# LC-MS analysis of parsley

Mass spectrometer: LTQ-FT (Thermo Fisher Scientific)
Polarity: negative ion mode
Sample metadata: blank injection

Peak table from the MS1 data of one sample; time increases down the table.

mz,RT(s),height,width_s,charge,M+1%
1381.8585,2786,1.2e3,32,-,-
552.7618,2792,1.5e3,16,-,-
502.5103,2792,8.1e2,24,-,-
552.7715,2792,7.7e2,13,-,-
749.4299,2795,7.4e2,32,-,-
1105.4451,2801,1.3e3,12,-,-
368.4905,2801,7.0e2,59,-,-
789.6123,2805,1.3e3,70,-,-
263.1319,2805,7.5e2,37,-,-
221.8424,2808,7.6e2,21,-,-
614.1329,2810,1.9e3,15,-,-
552.7247,2810,1.5e3,24,-,-
789.5967,2810,1.2e3,12,-,-
502.4740,2810,9.0e2,21,-,-
368.4840,2810,7.0e2,24,-,-
1381.7946,2826,1.4e3,55,-,-
614.1524,2829,2.0e3,21,-,-
690.9169,2829,1.9e3,42,-,-
921.2137,2829,8.8e2,77,-,-
502.4861,2829,8.6e2,59,-,-
345.4634,2829,7.6e2,57,-,-
368.4934,2832,7.8e2,34,-,-
1105.4835,2834,1.3e3,22,-,-
614.1781,2834,1.1e3,18,-,-
502.4935,2839,7.8e2,22,-,-
219.8457,2839,7.6e2,98,-,-
552.7524,2841,1.1e3,40,-,-
690.8897,2847,7.8e2,14,-,-
614.1413,2850,1.4e3,15,-,-
502.4756,2853,8.0e2,18,-,-
690.9354,2857,1.5e3,66,-,-
405.2676,2857,8.0e2,120,-,-
219.1057,2857,7.8e2,71,-,-
614.1699,2869,1.4e3,29,-,-
789.6228,2869,1.2e3,41,-,-
1381.8104,2872,1.3e3,27,-,-
690.9072,2879,1.7e3,23,-,-
611.6096,2882,7.7e2,250,-,-
345.4589,2884,9.4e2,11,-,-
552.7337,2887,1.6e3,13,-,-
325.1417,2887,8.1e2,41,-,-
368.4925,2887,8.0e2,31,-,-
552.7521,2903,1.7e3,21,-,-
502.5050,2903,1.1e3,25,-,-
345.4708,2903,9.5e2,35,-,-
368.5038,2903,7.3e2,48,-,-
325.1519,2903,7.0e2,25,-,-
552.7714,2906,1.7e3,32,-,-
482.4270,2915,8.1e2,41,-,-
221.8418,2915,7.1e2,23,-,-
614.1658,2918,1.9e3,23,-,-
690.9363,2918,1.9e3,41,-,-
1105.4791,2918,1.2e3,29,-,-
518.0933,2918,9.4e2,342,-,-
921.2384,2918,7.7e2,29,-,-
789.6374,2921,1.4e3,50,-,-
219.8449,2921,9.7e2,53,-,-
502.5004,2921,9.1e2,14,-,-
690.9594,2923,1.8e3,41,-,-
502.5206,2923,7.9e2,35,-,-
1105.0575,2923,6.8e2,26,-,-
614.1930,2932,7.7e2,30,-,-
1105.5019,2935,1.3e3,44,-,-
325.1556,2935,8.7e2,24,-,-
921.2558,2935,7.9e2,41,-,-
614.1752,2938,2.3e3,43,-,-
690.9463,2938,2.1e3,41,-,-
552.7588,2938,1.6e3,23,-,-
1381.8617,2938,1.4e3,52,-,-
502.5085,2938,1.1e3,21,-,-
219.8453,2938,8.7e2,41,-,-
368.5094,2938,8.3e2,35,-,-
221.8421,2938,7.3e2,68,-,-
219.1054,2941,1.2e3,47,-,-
789.6518,2946,1.3e3,45,-,-
219.1059,2946,1.3e3,33,-,-
345.4798,2950,8.1e2,62,-,-
425.2063,2950,7.2e2,25,-,-
345.4751,2956,8.4e2,32,-,-
614.1545,2958,1.8e3,20,-,-
502.4949,2958,9.8e2,35,-,-
1105.1121,2958,6.8e2,33,-,-
233.1212,2967,7.4e2,41,-,-
690.9314,2971,2.0e3,12,-,-
552.7468,2971,1.8e3,31,-,-
789.6337,2971,1.3e3,12,-,-
219.8451,2971,9.6e2,54,-,-
425.1917,2971,7.2e2,32,-,-
552.7337,2973,1.3e3,23,-,-
405.2675,2973,8.2e2,15,-,-
552.7247,2978,1.3e3,20,-,-
562.5154,2978,8.0e2,382,-,-
552.7388,2981,1.5e3,14,-,-
345.4696,2984,7.7e2,39,-,-
614.1636,2987,2.1e3,47,-,-
1381.8305,2989,1.4e3,26,-,-
921.2385,2989,8.2e2,35,-,-
921.2531,2992,8.1e2,27,-,-
345.4752,2995,7.7e2,17,-,-
614.1751,3001,1.9e3,25,-,-
552.7588,3001,1.5e3,27,-,-
614.1533,3009,2.0e3,35,-,-
690.9208,3009,1.7e3,26,-,-
1105.4459,3009,1.1e3,16,-,-
325.1455,3009,7.6e2,100,-,-
614.1419,3012,1.5e3,15,-,-
690.9076,3012,1.3e3,31,-,-
221.8425,3012,8.3e2,39,-,-
345.4660,3015,8.8e2,26,-,-
368.4982,3015,7.5e2,98,-,-
425.1879,3015,7.2e2,44,-,-
789.6095,3017,1.0e3,46,-,-
482.4267,3017,9.0e2,160,-,-
614.1752,3024,1.6e3,15,-,-
614.1849,3024,1.0e3,27,-,-
552.7632,3024,8.5e2,33,-,-
690.9533,3024,7.3e2,27,-,-
552.7434,3030,1.6e3,12,-,-
502.4933,3030,1.0e3,35,-,-
1381.8186,3033,1.5e3,85,-,-
1105.4888,3036,1.4e3,24,-,-
180.9889,3036,1.1e3,21,-,-
614.1656,3039,2.0e3,27,-,-
244.9847,3039,1.2e3,24,-,-
325.1495,3042,8.4e2,39,-,-
450.7891,3042,6.8e2,188,-,-
244.9854,3048,1.8e3,36,-,-
233.1215,3048,1.0e3,54,-,-
368.5024,3048,8.5e2,122,-,-
345.4688,3048,8.4e2,43,-,-
277.1475,3051,1.1e3,24,-,-
180.9890,3051,8.7e2,39,-,-
614.1328,3054,1.9e3,9,-,-
690.8975,3054,1.9e3,24,-,-
502.4734,3054,7.3e2,33,-,-
448.5422,3057,6.8e2,124,-,-
690.9170,3060,2.2e3,24,-,-
690.9047,3063,1.7e3,24,-,-
614.1393,3063,1.6e3,18,-,-
1105.4318,3063,1.2e3,33,-,-
233.1212,3066,8.7e2,48,-,-
345.4705,3072,7.7e2,18,-,-
244.9855,3078,1.2e3,42,-,-
690.9452,3081,1.8e3,19,-,-
614.1831,3081,8.4e2,15,-,-
1381.8539,3087,1.6e3,85,-,-
614.1623,3090,2.4e3,30,-,-
552.7486,3090,1.8e3,107,-,-
789.6323,3090,1.4e3,33,-,-
502.4976,3090,1.2e3,63,-,-
345.4703,3090,1.1e3,18,-,-
325.1484,3090,9.2e2,24,-,-
180.9890,3090,8.0e2,54,-,-
690.9386,3093,2.0e3,27,-,-
1105.4878,3093,1.4e3,39,-,-
921.2303,3093,1.1e3,98,-,-
368.5013,3093,8.8e2,15,-,-
460.6243,3093,7.3e2,24,-,-
261.1527,3093,6.9e2,24,-,-
614.1734,3099,2.0e3,33,-,-
552.7563,3099,1.7e3,70,-,-
325.1539,3099,6.9e2,39,-,-
488.9623,3102,1.1e3,100,-,-
552.7273,3108,1.6e3,19,-,-
233.1213,3114,1.2e3,70,-,-
502.5080,3114,1.1e3,33,-,-
345.4755,3114,7.3e2,55,-,-
325.1562,3114,7.0e2,64,-,-
261.1526,3117,7.0e2,55,-,-
921.2555,3123,1.0e3,61,-,-
219.8452,3126,9.7e2,106,-,-
614.1525,3129,2.0e3,25,-,-
690.9182,3129,1.7e3,9,-,-
403.2520,3136,7.3e2,146,-,-
325.1595,3139,7.1e2,55,-,-
789.6511,3142,1.4e3,73,-,-
745.5495,3142,8.1e2,170,-,-
435.2416,3142,7.2e2,67,-,-
368.5013,3148,7.8e2,21,-,-
614.1786,3154,2.4e3,15,-,-
690.9497,3154,2.1e3,21,-,-
552.7625,3154,1.9e3,31,-,-
368.5108,3154,9.0e2,64,-,-
345.4803,3154,8.8e2,55,-,-
425.2038,3154,7.2e2,52,-,-
247.1370,3157,9.9e2,46,-,-
1105.3835,3157,9.2e2,27,-,-
233.1212,3160,1.1e3,82,-,-
690.9123,3163,2.0e3,18,-,-
552.7339,3163,1.7e3,27,-,-
502.4866,3163,1.0e3,9,-,-
1381.8016,3166,1.5e3,15,-,-
368.4970,3166,6.9e2,24,-,-
690.9267,3169,1.9e3,21,-,-
1105.4586,3169,1.6e3,33,-,-
552.7434,3169,1.6e3,18,-,-
1348.9415,3169,1.2e3,76,-,-
502.4938,3169,1.2e3,18,-,-
345.4633,3169,8.5e2,27,-,-
921.2221,3169,7.8e2,55,-,-
325.1414,3169,7.0e2,12,-,-
233.1216,3172,1.0e3,27,-,-
345.4680,3172,7.5e2,27,-,-
614.1626,3175,1.9e3,52,-,-
789.6356,3175,1.0e3,36,-,-
368.5062,3181,1.0e3,30,-,-
261.1527,3181,9.8e2,45,-,-
345.4750,3181,8.3e2,21,-,-
425.1964,3181,7.0e2,48,-,-
221.8423,3184,6.8e2,64,-,-
520.0900,3187,7.8e2,840,-,-
690.9548,3190,1.7e3,24,-,-
1118.8866,3190,8.4e2,402,-,-
448.5419,3190,6.9e2,244,-,-
1105.4845,3199,1.2e3,33,-,-
789.6485,3202,1.3e3,39,-,-
552.7177,3205,1.5e3,24,-,-
518.0936,3205,1.2e3,359,-,-
233.1214,3211,1.8e3,33,-,-
221.8424,3211,7.9e2,30,-,-
368.5015,3211,7.7e2,30,-,-
690.9424,3214,2.1e3,51,-,-
552.7652,3214,1.9e3,51,-,-
368.5107,3214,1.0e3,27,-,-
502.5135,3214,1.0e3,122,-,-
345.4801,3214,1.0e3,39,-,-
325.1569,3214,8.6e2,58,-,-
425.2051,3214,6.8e2,48,-,-
614.1822,3218,2.2e3,42,-,-
233.1216,3218,1.8e3,12,-,-
368.5150,3218,9.3e2,24,-,-
325.1608,3218,8.0e2,39,-,-
1105.4934,3221,1.9e3,43,-,-
921.2492,3221,9.5e2,64,-,-
502.5063,3224,7.2e2,40,-,-
261.1527,3227,7.7e2,40,-,-
433.2260,3227,7.4e2,52,-,-
614.2030,3227,7.2e2,27,-,-
552.7713,3230,1.5e3,27,-,-
789.6603,3230,1.3e3,15,-,-
1105.5081,3230,1.2e3,18,-,-
517.5967,3230,6.8e2,112,-,-
614.1474,3233,1.9e3,21,-,-
368.5047,3236,7.8e2,30,-,-
345.4739,3236,6.8e2,18,-,-
614.1914,3239,1.7e3,24,-,-
219.8456,3245,1.2e3,136,-,-
275.1683,3245,8.3e2,76,-,-
483.0746,3248,1.3e3,1411,-,-
614.1183,3248,9.0e2,18,-,-
614.1581,3251,1.8e3,18,-,-
614.1775,3251,9.2e2,18,-,-
482.4266,3251,8.7e2,30,-,-
368.4998,3251,7.4e2,36,-,-
957.1380,3251,7.1e2,61,-,-
552.7440,3254,1.5e3,18,-,-
1348.9410,3254,1.1e3,61,-,-
261.1526,3257,8.0e2,94,-,-
291.1630,3257,7.2e2,40,-,-
425.1912,3257,7.2e2,27,-,-
614.1450,3260,1.9e3,24,-,-
690.9110,3260,1.7e3,24,-,-
221.8423,3260,8.5e2,97,-,-
368.4919,3260,7.3e2,27,-,-
614.1618,3263,2.1e3,100,-,-
368.5021,3263,8.5e2,30,-,-
502.4997,3272,1.0e3,49,-,-
440.9812,3272,8.8e2,21,-,-
921.2334,3272,8.3e2,21,-,-
325.1496,3272,7.4e2,45,-,-
1105.5093,3278,1.9e3,12,-,-
690.9154,3281,1.9e3,24,-,-
552.7391,3284,1.5e3,30,-,-
614.1505,3287,2.0e3,33,-,-
614.1316,3287,1.6e3,24,-,-
552.7211,3287,1.4e3,39,-,-
247.1368,3287,1.1e3,91,-,-
291.1633,3290,1.4e3,33,-,-
502.4831,3296,9.1e2,12,-,-
345.4609,3296,6.8e2,18,-,-
345.4659,3299,8.4e2,97,-,-
482.4271,3299,8.1e2,27,-,-
421.2625,3302,9.2e2,121,-,-
221.8423,3302,8.8e2,51,-,-
502.5043,3305,9.9e2,24,-,-
614.1413,3311,1.7e3,51,-,-
275.1685,3311,1.0e3,24,-,-
921.2148,3314,8.4e2,60,-,-
502.4956,3320,1.1e3,36,-,-
614.1637,3323,2.3e3,12,-,-
552.7483,3323,1.8e3,72,-,-
789.6360,3323,1.5e3,51,-,-
368.5008,3323,9.3e2,57,-,-
345.4700,3323,8.3e2,60,-,-
325.1497,3323,8.2e2,48,-,-
1105.6195,3326,8.9e2,21,-,-
690.9158,3329,1.9e3,18,-,-
789.6108,3329,1.3e3,36,-,-
1105.5996,3329,8.8e2,54,-,-
552.7426,3336,1.6e3,15,-,-
345.4669,3336,7.3e2,42,-,-
1381.8339,3341,1.6e3,42,-,-
345.4751,3341,8.5e2,36,-,-
325.1530,3341,7.7e2,18,-,-
614.1641,3344,2.3e3,36,-,-
614.1735,3348,1.9e3,33,-,-
552.7589,3348,1.5e3,39,-,-
419.2469,3348,1.0e3,163,-,-
502.5081,3348,9.8e2,39,-,-
368.5088,3348,8.7e2,27,-,-
690.9303,3351,2.1e3,45,-,-
247.1370,3351,1.2e3,99,-,-
921.2391,3351,9.4e2,75,-,-
425.1931,3351,7.6e2,48,-,-
690.9473,3357,1.8e3,51,-,-
1105.5046,3357,1.2e3,36,-,-
394.8220,3360,6.9e2,27,-,-
261.1525,3363,9.7e2,48,-,-
275.1683,3363,8.4e2,51,-,-
405.2677,3371,1.5e3,172,-,-
690.9637,3380,1.8e3,21,-,-
219.8449,3380,1.1e3,57,-,-
527.0764,3383,6.8e2,373,-,-
614.1441,3386,2.1e3,15,-,-
403.2519,3392,1.0e3,128,-,-
789.6345,3395,1.4e3,33,-,-
247.1372,3395,1.3e3,68,-,-
502.4980,3395,1.1e3,15,-,-
614.1481,3398,1.7e3,18,-,-
518.0932,3398,1.2e3,256,-,-
449.2210,3398,8.0e2,153,-,-
219.8454,3401,1.3e3,24,-,-
552.7390,3401,1.1e3,24,-,-
417.2310,3404,1.1e3,21,-,-
552.7660,3404,1.0e3,30,-,-
690.9314,3407,2.3e3,53,-,-
1105.6537,3407,7.5e2,30,-,-
519.9646,3407,7.3e2,45,-,-
425.1935,3407,7.3e2,71,-,-
614.1657,3410,2.3e3,15,-,-
421.2625,3410,1.3e3,108,-,-
261.1526,3410,8.1e2,80,-,-
275.1684,3413,9.9e2,36,-,-
559.8899,3413,7.2e2,173,-,-
564.2791,3416,7.1e2,27,-,-
325.1525,3416,6.8e2,21,-,-
749.4296,3419,6.8e2,299,-,-
345.4616,3422,9.8e2,30,-,-
482.4266,3422,8.7e2,42,-,-
368.4936,3422,8.6e2,57,-,-
957.1385,3422,7.6e2,174,-,-
552.7358,3425,1.9e3,59,-,-
448.5422,3425,6.9e2,30,-,-
1381.8171,3428,1.6e3,45,-,-
690.9165,3431,2.3e3,24,-,-
394.8145,3431,7.7e2,45,-,-
221.8425,3431,7.3e2,42,-,-
247.1370,3434,1.1e3,45,-,-
453.2522,3434,8.6e2,77,-,-
419.2469,3437,1.2e3,62,-,-
430.9733,3437,8.7e2,33,-,-
425.1881,3437,7.3e2,33,-,-
289.1838,3440,7.6e2,74,-,-
614.1337,3446,2.2e3,12,-,-
502.4755,3446,1.1e3,24,-,-
425.1765,3446,6.8e2,27,-,-
789.6307,3449,1.7e3,18,-,-
502.4989,3449,1.3e3,80,-,-
368.5040,3449,9.2e2,131,-,-
325.1504,3449,7.5e2,77,-,-
394.8224,3449,7.0e2,24,-,-
325.1434,3452,8.6e2,45,-,-
502.4873,3455,1.0e3,54,-,-
345.4649,3455,9.6e2,65,-,-
690.9052,3458,2.3e3,33,-,-
368.4887,3458,8.2e2,24,-,-
614.1042,3461,1.4e3,12,-,-
219.8456,3461,1.2e3,83,-,-
419.2467,3461,1.0e3,15,-,-
221.8417,3461,7.0e2,33,-,-
614.1499,3467,2.3e3,62,-,-
221.8421,3467,9.5e2,56,-,-
275.1682,3470,1.2e3,68,-,-
368.4984,3470,9.8e2,21,-,-
325.1465,3470,6.9e2,41,-,-
614.1604,3473,2.3e3,18,-,-
690.9284,3473,1.9e3,27,-,-
552.7447,3473,1.8e3,21,-,-
483.7237,3473,1.5e3,869,-,-
1105.6624,3473,8.6e2,27,-,-
963.5454,3473,7.0e2,92,-,-
520.9692,3473,6.9e2,154,-,-
789.6181,3476,1.6e3,44,-,-
921.2182,3476,9.2e2,32,-,-
453.2526,3476,8.2e2,18,-,-
368.4999,3476,7.3e2,53,-,-
247.1371,3482,2.3e3,50,-,-
403.2520,3482,1.2e3,56,-,-
502.5023,3482,9.0e2,24,-,-
614.1705,3484,2.1e3,24,-,-
